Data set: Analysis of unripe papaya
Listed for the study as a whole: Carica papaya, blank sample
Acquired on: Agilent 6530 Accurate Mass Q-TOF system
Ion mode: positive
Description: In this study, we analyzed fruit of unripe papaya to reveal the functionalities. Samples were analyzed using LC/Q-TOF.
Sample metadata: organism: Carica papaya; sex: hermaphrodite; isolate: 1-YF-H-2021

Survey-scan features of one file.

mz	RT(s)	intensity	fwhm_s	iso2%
139.002	174	3.8e3	5	-
157.013	174	1.7e3	6	-
193.037	174	3.5e3	2	-
175.022	175	3.9e3	7	-
140.952	175	1.4e3	4	-
182.978	175	1.2e3	2	-
407.025	175	1.5e3	3	-
215.013	175	1.3e3	3	-
218.135	175	3.8e3	2	-
273.047	175	1.2e3	4	-
286.040	176	1.7e3	2	-
314.103	176	3.6e3	2	-
344.053	176	3.0e3	1	-
160.105	176	1.2e3	2	-
408.197	176	2.9e3	5	-
166.120	176	2.5e3	2	-
147.036	176	2.4e3	2	-
205.554	176	2.4e3	1	-
162.069	176	2.0e3	5	-
137.075	176	1.9e3	3	-
175.115	176	1.4e3	3	-
246.145	176	3.2e3	4	-
166.061	176	2.7e3	3	-
153.061	176	1.7e3	2	-
124.030	176	1.6e3	2	-
274.135	176	1.3e3	2	-
532.190	176	1.3e3	3	-
475.089	176	1.3e3	3	-
230.142	177	3.9e3	2	-
381.187	177	3.7e3	4	-
322.105	177	3.6e3	3	-
357.166	177	3.5e3	2	-
200.052	177	3.0e3	3	-
205.118	177	2.9e3	3	-
141.036	177	2.5e3	2	-
313.017	177	2.4e3	2	-
119.048	177	2.3e3	3	-
116.069	177	1.9e3	6	-
539.151	177	1.7e3	2	-
161.546	177	1.3e3	3	-
303.161	177	1.2e3	2	-
434.205	177	1.2e3	1	-
358.151	177	1.9e3	2	-
395.191	177	1.5e3	2	-
256.059	177	2.3e3	5	-
532.181	177	1.4e3	2	-
233.148	178	3.4e3	3	-
134.081	178	3.3e3	2	-
258.136	178	2.7e3	5	-
322.183	178	1.3e3	3	-
244.152	178	4.0e3	1	-
218.064	178	1.8e3	3	-
323.075	178	1.4e3	2	-
247.129	178	3.4e3	2	-
262.037	178	1.3e3	1	-
224.994	178	1.2e3	1	-
283.128	178	1.2e3	2	-
230.140	178	3.5e3	3	-
253.127	178	1.9e3	2	-
139.002	179	1.5e3	4	-
206.103	179	2.0e3	1	-
321.083	179	1.5e3	3	-
248.146	179	1.5e3	1	-
420.146	180	1.3e3	1	-
228.157	180	1.3e3	1	-
261.107	180	1.9e3	4	-
189.123	181	3.8e3	4	-
111.010	181	2.0e3	21	-
452.175	181	1.2e3	3	-
176.053	181	1.7e3	2	-
168.051	182	2.5e3	2	-
182.981	182	1.5e3	5	-
186.075	182	1.7e3	6	-
175.109	182	1.8e3	6	-
230.145	183	1.4e3	2	-
239.099	183	1.4e3	3	-
291.117	183	1.8e3	6	-
144.065	183	2.3e3	5	-
239.102	183	1.2e3	4	-
156.138	184	2.8e3	3	-
922.010	184	1.4e3	11	-
203.002	184	2.0e3	6	-
145.050	185	1.7e3	4	-
158.000	186	1.9e3	14	-
152.034	186	1.4e3	2	-
122.964	186	2.2e3	68	-
156.136	186	2.1e3	1	-
226.141	186	1.9e3	6	-
202.142	187	1.8e3	4	-
230.156	188	1.6e3	5	-
175.974	189	1.4e3	3	-
96.961	189	1.3e3	26	-
261.141	189	1.8e3	6	-
153.949	190	1.2e3	16	-
152.038	190	1.2e3	3	-
145.048	192	3.1e3	7	-
343.182	192	2.3e3	2	-
130.081	192	1.3e3	10	-
133.061	193	1.9e3	4	-
343.176	193	2.0e3	3	-
